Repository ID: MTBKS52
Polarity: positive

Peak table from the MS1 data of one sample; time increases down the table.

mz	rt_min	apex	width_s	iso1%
169.978	6.73	1.5e1	4	-
186.955	6.75	4.9e1	3	-
159.120	6.75	1.4e1	4	-
110.018	6.76	2.8e1	16	-
171.992	6.76	1.6e1	4	-
128.953	6.76	7.4e1	19	-
130.969	6.76	7.2e1	4	-
141.962	6.76	5.6e1	7	-
111.985	6.76	2.4e1	10	-
159.965	6.77	1.8e1	13	-
112.016	6.78	3.7e1	51	-
154.992	6.78	2.2e1	6	-
117.956	6.78	1.8e1	3	-
186.961	6.81	5.3e1	4	-
158.001	6.84	1.6e1	7	-
139.980	6.85	2.3e1	6	-
141.959	6.87	5.5e1	7	-
154.988	6.87	2.4e1	4	-
145.930	6.88	1.6e1	5	-
171.987	6.89	2.0e1	6	-
128.951	6.93	6.6e1	9	-
111.980	6.93	2.5e1	14	-
100.509	6.94	2.4e1	22	-
415.161	6.95	1.5e1	3	-
112.961	6.98	1.8e1	3	-
115.963	6.98	2.7e1	7	-
285.175	6.98	2.6e1	3	-
557.168	6.99	2.6e1	4	-
186.958	7.01	5.5e1	21	-
839.246	7.04	1.5e1	3	-
141.961	7.08	5.2e1	12	-
429.998	7.08	2.1e1	3	-
112.960	7.08	1.9e1	3	-
128.952	7.09	6.2e1	12	-
549.130	7.09	2.4e1	4	-
145.930	7.10	1.8e1	9	-
427.274	7.11	2.1e1	6	-
301.072	7.12	5.4e1	3	-
424.171	7.12	1.7e1	3	-
715.365	7.14	6.9e1	3	43
159.114	7.14	4.8e1	6	-
257.193	7.15	6.2e1	4	-
177.128	7.15	5.6e1	6	-
213.147	7.15	5.5e1	5	-
235.173	7.15	4.8e1	3	-
680.435	7.15	4.2e1	5	-
695.393	7.15	2.5e1	3	-
732.356	7.15	2.0e1	7	-
159.118	7.15	5.8e1	7	-
505.355	7.15	5.3e1	5	-
257.188	7.15	5.3e1	8	-
311.225	7.15	4.4e1	7	-
709.364	7.15	3.0e1	5	-
708.362	7.15	2.7e1	5	-
386.153	7.15	2.3e1	5	-
713.169	7.15	2.0e1	7	-
585.408	7.15	1.9e1	3	-
213.150	7.16	5.3e1	6	-
367.182	7.16	5.1e1	5	-
133.098	7.16	2.7e1	6	-
487.338	7.16	2.5e1	4	-
171.104	7.17	2.0e1	5	-
295.209	7.17	1.5e1	5	-
135.116	7.18	3.0e1	5	-
621.437	7.18	2.1e1	5	-
424.152	7.18	1.7e1	4	-
360.274	7.19	6.7e1	5	-
365.137	7.19	6.2e1	7	-
557.161	7.20	2.9e1	6	-
391.143	7.21	1.5e1	7	-
497.148	7.25	2.4e1	2	-
169.980	7.26	2.3e1	11	-
159.965	7.26	1.7e1	6	-
130.967	7.27	8.3e1	38	-
100.509	7.28	2.1e1	18	-
110.018	7.31	2.9e1	19	-
528.160	7.32	3.4e1	4	-
128.951	7.33	6.8e1	15	-
186.960	7.33	6.0e1	18	-
111.986	7.33	2.8e1	7	-
169.977	7.33	2.3e1	10	-
186.956	7.34	5.1e1	5	-
112.016	7.34	4.5e1	36	-
139.986	7.37	1.7e1	4	-
111.981	7.39	2.9e1	17	-
432.111	7.39	2.0e1	4	-
231.047	7.39	1.6e1	6	-
141.964	7.40	6.0e1	4	-
401.183	7.42	4.1e1	7	-
139.990	7.42	2.0e1	11	-
111.517	7.42	1.5e1	6	-
112.961	7.43	1.8e1	9	-
473.127	7.45	1.6e1	3	-
158.002	7.45	1.5e1	6	-
396.223	7.46	2.6e1	3	-
154.990	7.46	1.9e1	10	-
171.993	7.47	2.2e1	3	-
115.965	7.49	2.4e1	15	-
324.083	7.49	1.8e1	7	-
186.957	7.50	4.3e1	3	-
241.888	7.50	1.7e1	8	-
128.951	7.51	6.2e1	10	-
238.064	7.51	3.7e1	4	-
285.067	7.51	2.5e1	5	-
165.126	7.52	8.2e1	6	-
147.117	7.53	5.8e1	9	-
616.294	7.54	1.5e1	5	-
612.289	7.55	8.1e1	5	-
615.300	7.55	1.7e1	2	-
213.148	7.56	8.1e1	8	-
362.292	7.56	5.0e1	10	-
267.069	7.56	4.4e1	5	-
389.166	7.56	3.9e1	6	-
171.102	7.56	2.7e1	8	-
313.238	7.56	2.4e1	4	-
159.117	7.57	6.6e1	8	15
177.125	7.57	6.5e1	5	-
613.301	7.57	4.9e1	5	-
367.161	7.57	4.5e1	5	-
369.196	7.57	4.3e1	3	-
712.398	7.57	3.6e1	4	-
489.361	7.57	3.1e1	6	-
1098.573	7.57	2.6e1	4	-
625.470	7.57	2.0e1	4	-
154.986	7.57	1.9e1	2	-
123.120	7.57	1.7e1	6	-
507.363	7.58	6.5e1	6	-
196.143	7.58	6.0e1	8	-
348.274	7.58	5.8e1	7	-
165.129	7.58	5.4e1	4	-
386.169	7.58	2.4e1	7	-
1097.556	7.58	2.4e1	6	-
169.978	7.58	1.9e1	4	-
349.285	7.58	1.6e1	7	-
125.094	7.58	1.5e1	5	-
507.372	7.59	5.6e1	8	-
278.223	7.60	7.7e1	7	-
713.409	7.60	2.7e1	6	-
1100.555	7.61	1.9e1	5	-
1098.551	7.61	1.9e1	3	-
186.961	7.63	3.8e1	4	-
712.384	7.63	3.6e1	3	-
308.099	7.63	2.6e1	3	-
150.133	7.63	1.5e1	3	-
367.156	7.64	3.2e1	5	-
107.085	7.64	1.8e1	6	-
601.319	7.65	6.8e1	4	-
133.100	7.65	4.9e1	10	-
135.116	7.65	4.5e1	11	-
167.142	7.65	2.7e1	9	-
480.230	7.66	3.5e1	4	-
603.315	7.66	3.0e1	4	-
496.214	7.66	2.8e1	3	-
180.148	7.67	7.3e1	6	-
133.104	7.67	3.8e1	8	-
115.967	7.67	1.9e1	10	-
865.389	7.67	1.7e1	4	-
227.127	7.68	8.0e1	7	-
119.087	7.68	5.0e1	8	-
137.135	7.68	4.9e1	5	-
484.247	7.68	4.7e1	5	-
268.075	7.68	3.2e1	3	-
105.071	7.68	3.0e1	4	-
236.072	7.68	1.5e1	3	-
487.236	7.69	3.0e1	5	-
121.102	7.69	2.6e1	8	-
485.243	7.69	6.3e1	4	-
552.331	7.69	4.4e1	3	-
119.084	7.69	4.3e1	7	-
749.307	7.70	2.5e1	4	-
485.237	7.71	4.6e1	7	-
310.100	7.71	2.1e1	6	-
452.223	7.71	2.0e1	7	-
750.319	7.71	2.0e1	3	-
536.166	7.72	1.5e1	4	-
268.076	7.75	2.9e1	3	-
112.016	7.79	4.3e1	13	-
111.982	7.79	2.2e1	5	-
154.994	7.79	2.0e1	4	-
510.285	7.82	2.6e1	10	-
553.334	7.83	2.7e1	6	-
143.958	7.83	1.7e1	11	-
115.967	7.84	2.5e1	11	-
111.518	7.84	1.8e1	5	-
159.964	7.84	1.7e1	6	-
552.334	7.86	8.1e1	9	-
552.327	7.86	6.9e1	10	-
141.959	7.89	5.8e1	7	-
171.991	7.90	2.0e1	17	-
258.894	7.90	1.7e1	5	-
128.953	7.91	8.1e1	51	-
139.989	7.91	3.1e1	7	-
111.985	7.91	2.3e1	3	-
112.017	7.92	4.3e1	6	-
553.329	7.94	2.1e1	5	-
111.519	7.96	1.4e1	3	-
115.964	7.97	2.6e1	5	-
114.970	7.97	1.6e1	8	-
156.964	7.97	1.6e1	5	-
100.508	7.99	2.5e1	27	-
182.986	7.99	1.4e1	4	-
100.510	8.02	2.1e1	6	-
143.963	8.02	2.0e1	5	-
112.961	8.02	2.0e1	6	-
130.967	8.03	7.7e1	33	-
241.885	8.05	2.0e1	6	-
117.933	8.05	1.6e1	7	-
186.960	8.07	6.0e1	4	-
156.969	8.08	1.6e1	5	-
159.966	8.08	1.8e1	13	-
141.961	8.10	5.8e1	11	-
154.993	8.18	1.8e1	3	-
258.887	8.18	1.4e1	7	-
111.522	8.19	1.5e1	5	-
186.957	8.19	5.8e1	6	-
112.957	8.24	1.8e1	5	-
143.966	8.25	2.3e1	6	-
141.960	8.26	6.2e1	6	-
139.992	8.27	2.5e1	6	-
112.961	8.28	2.2e1	11	-
110.018	8.33	3.2e1	38	-
111.984	8.38	3.8e1	28	-
112.958	8.38	1.5e1	4	-
154.997	8.46	2.7e1	4	-
141.961	8.47	5.8e1	13	-
112.959	8.50	2.1e1	8	-
115.966	8.51	3.3e1	19	-
139.989	8.52	2.2e1	22	-
171.996	8.54	1.7e1	7	-
154.980	8.56	1.5e1	4	-
550.329	8.57	1.6e1	7	-
110.019	8.58	3.3e1	18	-
169.976	8.58	2.0e1	5	-
111.517	8.58	1.6e1	9	-
241.885	8.60	2.4e1	3	-
159.971	8.60	1.5e1	5	-
303.885	8.61	1.9e1	12	-
265.107	8.62	4.3e1	11	-
143.959	8.62	2.2e1	24	-
169.981	8.63	2.1e1	4	-
128.953	8.66	7.2e1	41	-
171.993	8.66	1.9e1	7	-
111.983	8.67	2.9e1	7	-
154.987	8.68	1.9e1	4	-
169.980	8.75	2.1e1	9	-
139.988	8.77	2.5e1	6	-
141.960	8.79	6.9e1	19	-
139.992	8.79	3.0e1	5	-
110.018	8.79	3.4e1	20	-
111.986	8.80	3.0e1	4	-
159.964	8.80	1.9e1	4	-
154.987	8.82	2.3e1	12	-
169.974	8.82	1.8e1	4	-
186.959	8.84	5.7e1	24	-
536.343	8.84	3.0e1	4	-
111.982	8.85	2.8e1	4	-
171.990	8.85	1.9e1	4	-
143.961	8.88	2.1e1	5	-
130.968	8.91	7.7e1	50	-
112.958	8.91	2.2e1	4	-
169.976	8.91	1.9e1	9	-
111.519	8.92	2.7e1	12	-
171.989	8.92	1.6e1	6	-
112.962	8.94	2.2e1	6	-
111.984	8.95	2.8e1	15	-
182.982	8.96	2.0e1	6	-
111.981	8.97	2.2e1	5	-
143.966	8.97	2.1e1	3	-
186.956	8.98	5.8e1	4	-
159.969	8.99	1.6e1	5	-
536.339	8.99	1.6e1	8	-
171.994	9.00	1.5e1	3	-
141.962	9.01	6.1e1	9	-
425.144	9.01	3.4e1	5	-
366.042	9.02	2.5e1	4	-
111.518	9.02	1.8e1	25	-
433.243	9.03	4.7e1	3	-
440.089	9.04	1.9e1	3	-
141.958	9.05	4.8e1	6	-
467.232	9.05	3.4e1	7	-
154.991	9.05	2.1e1	7	-
486.108	9.06	4.8e1	4	-
791.373	9.06	3.9e1	7	-
159.965	9.06	1.5e1	3	-
147.068	9.07	2.0e1	3	-
222.046	9.07	1.7e1	4	-
489.243	9.07	1.6e1	5	-
114.971	9.07	1.6e1	8	-
405.210	9.08	4.6e1	4	-
169.976	9.09	2.3e1	10	-
323.043	9.11	1.6e1	5	-
433.238	9.12	5.2e1	12	-
425.137	9.12	3.9e1	13	-
141.962	9.12	6.5e1	10	-
288.293	9.12	1.9e1	2	-
182.983	9.12	1.5e1	4	-
369.165	9.14	3.2e1	4	-
106.076	9.16	1.9e1	4	-
117.959	9.16	1.6e1	3	-
267.123	9.17	7.2e1	15	-
796.347	9.17	5.1e1	7	-
112.014	9.19	5.8e1	5	-
281.107	9.20	3.5e1	13	-
474.245	9.20	2.1e1	6	-
790.380	9.21	6.3e1	13	47
281.100	9.21	4.2e1	6	-
369.172	9.21	3.8e1	16	-
486.102	9.22	5.4e1	5	-
113.965	9.23	7.7e1	70	-
186.962	9.23	6.2e1	7	-
139.991	9.23	2.8e1	10	-
111.521	9.23	1.9e1	5	-
143.962	9.23	2.3e1	4	-
159.964	9.25	1.9e1	7	-
145.948	9.25	1.7e1	3	-
130.969	9.28	7.3e1	14	-
111.986	9.28	2.9e1	6	-
130.967	9.28	6.1e1	21	-
141.958	9.28	5.2e1	7	-
241.886	9.30	2.3e1	29	-
171.995	9.30	1.9e1	5	-
112.517	9.34	1.8e1	8	-
258.884	9.34	1.6e1	3	-
112.016	9.35	7.5e1	48	-
112.963	9.38	1.6e1	4	-
128.953	9.39	6.8e1	51	-
143.958	9.42	2.5e1	5	-
186.958	9.44	5.5e1	12	-
110.019	9.45	4.5e1	37	-
182.987	9.45	1.5e1	4	-
184.982	9.46	2.2e1	7	-
154.996	9.46	1.5e1	4	-
130.965	9.47	5.4e1	7	-
111.982	9.47	3.0e1	26	-
139.990	9.49	3.4e1	11	-
143.961	9.50	2.1e1	6	-
111.521	9.50	1.8e1	10	-
130.967	9.55	6.0e1	17	-
113.016	9.57	1.8e1	10	-
159.963	9.57	1.6e1	4	-
293.214	9.59	2.1e1	4	-
111.517	9.60	2.0e1	9	-
141.982	9.60	1.8e1	4	-
143.958	9.61	2.5e1	6	-
112.955	9.63	1.8e1	7	-
303.877	9.64	1.6e1	4	-
258.893	9.65	1.6e1	5	-
112.959	9.67	2.3e1	8	-
115.965	9.69	2.1e1	3	-
182.982	9.70	2.2e1	6	-
333.203	9.71	3.6e1	11	-
154.988	9.71	2.3e1	4	-
111.522	9.71	2.0e1	5	-
159.968	9.71	1.8e1	8	-
112.517	9.72	1.7e1	3	-
241.888	9.72	1.9e1	5	-
186.959	9.73	5.6e1	13	-
184.983	9.73	1.8e1	4	-
113.012	9.75	1.6e1	4	-
275.204	9.76	3.0e1	4	-
111.983	9.81	3.6e1	9	-
115.964	9.81	2.6e1	11	-
241.886	9.83	2.3e1	10	-
183.081	9.83	2.2e1	7	-
184.986	9.84	2.6e1	5	-
159.968	9.84	1.7e1	8	-
101.072	9.85	1.5e1	4	-
110.018	9.86	3.9e1	13	-
130.970	9.87	6.1e1	3	-
112.958	9.88	1.8e1	4	-
139.989	9.89	4.2e1	7	-
141.960	9.90	6.1e1	17	-
130.967	9.90	5.8e1	20	-
183.079	9.91	2.2e1	8	-
169.976	9.91	2.0e1	13	-
447.260	9.93	2.2e1	6	-
110.016	9.94	3.2e1	7	-
437.193	9.94	4.1e1	7	-
111.520	9.94	2.3e1	20	-
446.249	9.95	6.7e1	4	-
143.962	9.97	2.5e1	5	-
113.014	9.97	1.5e1	3	-
140.996	9.98	1.5e1	6	-
111.982	9.99	2.9e1	8	-
159.969	10.01	1.7e1	8	-
169.977	10.01	1.6e1	3	-
241.885	10.02	2.7e1	7	-
415.210	10.04	8.0e1	10	-
446.251	10.04	6.6e1	11	31
182.981	10.04	2.2e1	5	-
112.518	10.05	1.9e1	4	-
438.192	10.05	1.7e1	6	-
416.215	10.09	2.9e1	14	-
437.202	10.10	4.2e1	6	-
154.994	10.10	2.3e1	6	-
143.958	10.11	2.6e1	3	-
335.223	10.14	2.2e1	5	-
182.982	10.16	2.2e1	4	-
277.214	10.16	2.0e1	4	-
437.193	10.16	4.7e1	8	-
